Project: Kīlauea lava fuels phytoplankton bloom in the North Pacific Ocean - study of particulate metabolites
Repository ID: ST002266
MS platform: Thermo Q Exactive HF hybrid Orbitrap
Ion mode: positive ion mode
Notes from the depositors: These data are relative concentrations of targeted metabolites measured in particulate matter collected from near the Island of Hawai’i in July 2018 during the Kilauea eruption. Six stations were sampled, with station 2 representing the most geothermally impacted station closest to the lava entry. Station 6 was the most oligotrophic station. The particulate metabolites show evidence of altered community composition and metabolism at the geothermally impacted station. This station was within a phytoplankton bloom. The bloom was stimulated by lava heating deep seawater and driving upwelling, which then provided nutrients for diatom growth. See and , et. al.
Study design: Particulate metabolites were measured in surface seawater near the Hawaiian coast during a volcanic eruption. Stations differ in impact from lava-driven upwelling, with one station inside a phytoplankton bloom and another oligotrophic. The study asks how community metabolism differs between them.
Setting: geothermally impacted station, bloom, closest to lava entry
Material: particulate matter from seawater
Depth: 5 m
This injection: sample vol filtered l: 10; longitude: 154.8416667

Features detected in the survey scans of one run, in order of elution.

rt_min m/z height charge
0.71 612.6649 8.4e5 -
0.71 277.0982 7.7e5 -
0.71 614.6620 7.6e5 -
0.71 494.7504 7.6e5 -
0.71 584.7324 7.6e5 -
0.71 466.7286 7.6e5 -
0.71 348.8139 7.5e5 -
0.71 506.7764 7.4e5 -
0.71 412.8533 7.0e5 -
0.71 406.7726 6.8e5 -
0.71 396.7900 6.2e5 -
0.71 220.9345 6.0e5 -
0.71 672.6205 5.9e5 -
0.71 622.6934 5.6e5 -
0.71 270.8615 5.3e5 -
0.71 348.8251 5.2e5 -
0.71 386.7789 4.8e5 -
0.71 272.9444 7.9e5 -
0.71 184.0945 7.1e5 -
0.71 448.8176 6.8e5 -
0.71 137.0631 6.3e5 -
0.71 290.8665 5.8e5 -
0.71 365.1056 5.1e5 -
0.71 210.9057 4.7e5 -
0.71 232.9080 4.4e5 -
0.71 245.0785 4.0e5 -
0.71 250.0509 3.7e5 -
0.71 406.7839 3.6e5 -
0.71 298.8798 3.4e5 -
0.71 350.8222 3.3e5 -
0.72 138.0526 6.0e5 -
0.72 94.5459 8.1e5 -
0.72 129.0660 5.5e5 -
0.72 252.1442 3.6e5 -
0.72 408.7810 3.2e5 -
0.72 111.0921 2.9e5 -
0.73 121.0320 7.1e5 -
0.73 136.0469 6.8e5 -
0.73 236.1493 9.1e5 -
0.73 117.0550 7.5e5 -
0.73 642.5343 4.3e5 -
0.73 484.6357 4.0e5 -
0.73 464.6642 3.6e5 -
0.73 218.1500 3.0e5 -
0.73 356.7352 2.9e5 -
0.73 351.7445 2.9e5 -
0.73 122.1085 2.8e5 -
0.73 564.5862 2.8e5 -
0.73 444.6739 2.6e5 -
0.74 340.7936 7.7e5 -
0.74 97.0765 7.6e5 -
0.74 144.0787 5.4e5 -
0.74 119.0836 5.2e5 -
0.74 702.4902 4.9e5 -
0.74 586.5728 4.9e5 -
0.74 456.7108 4.8e5 -
0.74 424.6803 4.5e5 -
0.74 700.4931 4.2e5 -
0.74 368.7188 3.9e5 -
0.74 582.5785 3.9e5 -
0.74 310.7601 3.8e5 -
0.74 394.8184 3.8e5 -
0.74 472.6526 3.7e5 -
0.74 588.5697 3.6e5 -
0.74 338.7780 3.5e5 -
0.74 293.7857 3.3e5 -
0.74 398.7339 3.2e5 -
0.74 145.0608 3.2e5 -
0.74 786.4369 3.1e5 -
0.74 450.6652 3.1e5 -
0.74 544.5908 3.1e5 -
0.74 271.9189 3.1e5 -
0.74 250.8399 3.1e5 -
0.74 252.8010 2.9e5 -
0.74 288.8510 2.9e5 -
0.74 153.0394 2.9e5 -
0.74 646.5283 2.8e5 -
0.74 522.6228 2.8e5 -
0.74 514.6512 2.6e5 -
0.74 254.8339 2.4e5 -
0.74 540.5969 2.2e5 -
0.74 291.7886 2.2e5 -
0.74 346.8098 2.0e5 -
0.74 313.8143 1.9e5 -
0.74 338.7966 8.2e5 -
0.74 278.9010 5.8e5 -
0.74 396.7552 5.6e5 -
0.74 336.8595 4.7e5 -
0.74 542.5937 3.7e5 -
0.74 704.4868 3.6e5 -
0.74 662.5317 3.4e5 -
0.74 396.8154 3.3e5 -
0.74 129.0227 3.1e5 -
0.74 486.6326 2.7e5 -
0.74 125.1304 2.5e5 -
0.74 289.8334 2.5e5 -
0.74 295.7829 2.5e5 -
0.74 214.9427 2.2e5 -
0.75 147.0475 8.0e5 -
0.75 102.0224 6.0e5 -
0.75 366.7221 4.6e5 -
0.75 458.7079 3.8e5 -
0.75 270.9644 3.6e5 -
0.75 208.0394 3.5e5 -
0.75 174.1126 3.2e5 -
0.75 338.8568 2.8e5 -
0.75 247.9485 2.5e5 -
0.75 190.9928 2.5e5 -
0.75 640.5378 2.5e5 -
0.75 340.7753 2.4e5 -
0.75 282.8349 8.0e5 -
0.75 398.7522 7.1e5 -
0.75 256.9841 6.3e5 -
0.75 268.8721 6.0e5 -
0.75 139.1428 5.3e5 -
0.75 231.8748 4.1e5 -
0.75 426.6772 4.0e5 -
0.75 306.7658 3.9e5 -
0.75 644.5315 3.9e5 -
0.75 190.8482 3.8e5 -
0.75 252.8370 3.6e5 -
0.75 400.7492 3.4e5 -
0.75 396.7368 3.4e5 -
0.75 346.8885 3.2e5 -
0.75 219.8915 3.2e5 -
0.75 321.8460 3.2e5 -
0.75 342.7905 3.2e5 -
0.75 130.0864 3.1e5 -
0.75 516.6664 2.9e5 -
0.75 444.7454 2.7e5 -
0.75 238.8206 2.6e5 -
0.75 114.0777 2.5e5 -
0.75 281.8979 2.4e5 -
0.75 311.8171 2.4e5 -
0.75 611.1920 2.3e5 -
0.75 154.0362 2.2e5 -
0.75 323.8430 2.1e5 -
0.75 238.8531 2.0e5 -
0.75 304.8287 1.9e5 -
0.75 600.5522 1.9e5 -
0.75 446.7425 1.8e5 -
0.76 244.9581 8.4e5 -
0.76 213.1235 6.6e5 -
0.76 142.0073 5.0e5 -
0.76 231.9709 3.8e5 -
0.76 514.6694 3.8e5 -
0.76 175.1078 3.8e5 -
0.76 294.8851 3.2e5 -
0.76 414.6938 3.1e5 -
0.76 158.1037 2.7e5 -
0.76 353.7415 2.5e5 -
0.76 124.0871 2.5e5 -
0.76 760.4485 2.4e5 -
0.76 328.7493 2.4e5 -
0.76 442.7482 2.4e5 -
0.76 409.7033 1.9e5 -
0.76 186.0277 1.8e5 -
0.76 306.0994 8.7e5 -
0.76 246.9553 7.9e5 -
0.76 454.9783 4.5e5 -
0.76 206.1388 3.7e5 -
0.76 173.9161 3.7e5 -
0.76 233.8718 3.7e5 -
0.76 209.0843 2.9e5 -
0.76 187.1079 2.9e5 -
0.76 330.7465 2.2e5 -
0.76 502.7042 2.1e5 -
0.76 162.0761 1.8e5 -
0.76 220.1180 1.7e5 -
0.77 348.0706 6.0e5 -
0.77 291.1051 6.0e5 -
0.77 370.0525 5.7e5 -
0.77 229.0427 4.7e5 -
0.77 246.0973 4.5e5 -
0.77 260.9357 4.4e5 -
0.77 392.0344 3.5e5 -
0.77 122.5474 3.5e5 -
0.77 262.9328 3.4e5 -
0.77 137.9983 3.3e5 -
0.77 167.0736 2.5e5 -
0.77 512.9374 2.4e5 -
0.77 194.0595 2.1e5 -
0.77 163.0116 2.0e5 -
0.77 193.0627 1.8e5 -
0.77 296.8822 1.7e5 -
0.77 116.0474 9.0e5 -
0.77 127.0729 8.5e5 -
0.77 118.0352 7.6e5 -
0.77 166.0839 7.5e5 -
0.77 142.0517 6.1e5 -
0.77 226.9516 2.8e5 -
0.77 176.0109 2.7e5 -
0.77 208.8588 2.3e5 -
0.77 233.9683 2.1e5 -
0.77 101.0534 1.7e5 -
0.78 119.9878 3.8e5 -
0.78 213.0360 2.6e5 -
0.78 248.9526 2.6e5 -
0.78 175.9132 2.4e5 -
0.78 183.0365 2.2e5 -
